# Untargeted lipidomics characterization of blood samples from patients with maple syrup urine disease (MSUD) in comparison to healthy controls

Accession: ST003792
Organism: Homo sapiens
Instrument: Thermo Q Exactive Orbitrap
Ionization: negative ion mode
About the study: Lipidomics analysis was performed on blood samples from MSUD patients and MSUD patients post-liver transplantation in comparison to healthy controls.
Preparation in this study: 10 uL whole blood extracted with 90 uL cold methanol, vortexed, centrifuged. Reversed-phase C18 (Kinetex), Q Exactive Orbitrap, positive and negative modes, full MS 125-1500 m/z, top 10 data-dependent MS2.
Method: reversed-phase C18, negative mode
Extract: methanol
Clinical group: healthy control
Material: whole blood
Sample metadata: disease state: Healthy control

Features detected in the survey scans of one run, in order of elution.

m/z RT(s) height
616.398 157 7.1e4
766.468 157 6.1e4
902.578 157 4.6e4
333.280 158 1.7e5
838.487 158 1.2e5
808.476 158 9.8e4
792.484 158 7.6e4
958.602 158 4.7e4
930.570 159 2.8e5
896.566 159 1.6e5
864.501 159 1.0e5
822.494 159 7.8e4
409.369 159 7.6e4
242.176 159 6.6e4
211.133 159 4.5e4
878.574 159 3.6e4
785.482 159 2.2e5
491.338 159 1.5e5
873.633 159 1.3e5
776.510 159 1.2e5
527.395 159 7.2e4
311.223 159 4.3e4
799.498 159 4.3e4
241.181 159 4.3e4
135.044 159 3.6e4
225.186 159 3.6e4
343.285 160 2.5e5
397.369 160 2.3e5
585.547 160 1.5e5
1010.567 160 1.5e5
463.345 160 1.3e5
599.562 160 9.5e4
295.207 160 8.7e4
435.348 160 8.6e4
245.103 160 7.3e4
221.066 160 6.5e4
299.259 160 6.3e4
287.994 160 4.7e4
809.517 160 3.6e4
163.060 160 3.4e4
685.445 162 2.6e5
899.649 162 1.6e5
774.493 162 1.4e5
564.367 162 1.2e5
149.008 162 9.1e4
956.586 162 7.0e4
940.592 162 5.7e4
791.526 162 5.3e4
183.065 162 4.0e4
217.108 162 3.0e4
313.079 162 2.0e5
755.484 162 1.5e5
803.591 162 1.3e5
711.461 162 9.6e4
551.469 162 9.5e4
407.265 162 8.6e4
596.430 162 6.1e4
656.430 162 5.9e4
231.087 162 5.6e4
361.278 162 4.1e4
160.973 162 2.6e4
575.468 163 2.8e5
756.484 163 2.3e5
529.426 163 1.3e5
540.272 163 1.3e5
877.547 163 1.2e5
503.411 163 1.2e5
782.499 163 1.1e5
159.974 163 1.1e5
470.261 163 9.7e4
750.473 163 8.9e4
579.500 163 7.2e4
277.184 163 6.5e4
156.980 163 6.0e4
884.567 163 5.2e4
299.149 163 4.9e4
896.526 163 4.6e4
227.092 163 4.1e4
187.060 163 3.7e4
257.139 163 3.3e4
784.514 164 3.1e5
265.148 164 2.9e5
758.499 164 2.8e5
543.259 164 2.6e5
760.515 164 2.1e5
820.512 164 1.5e5
786.530 164 1.5e5
549.453 164 1.4e5
810.530 164 1.3e5
293.180 164 8.8e4
848.509 164 8.6e4
443.242 164 7.6e4
341.196 164 7.4e4
776.487 164 6.7e4
726.472 164 6.5e4
887.650 164 5.9e4
451.379 164 5.9e4
801.578 164 5.0e4
327.191 164 4.4e4
868.571 164 4.0e4
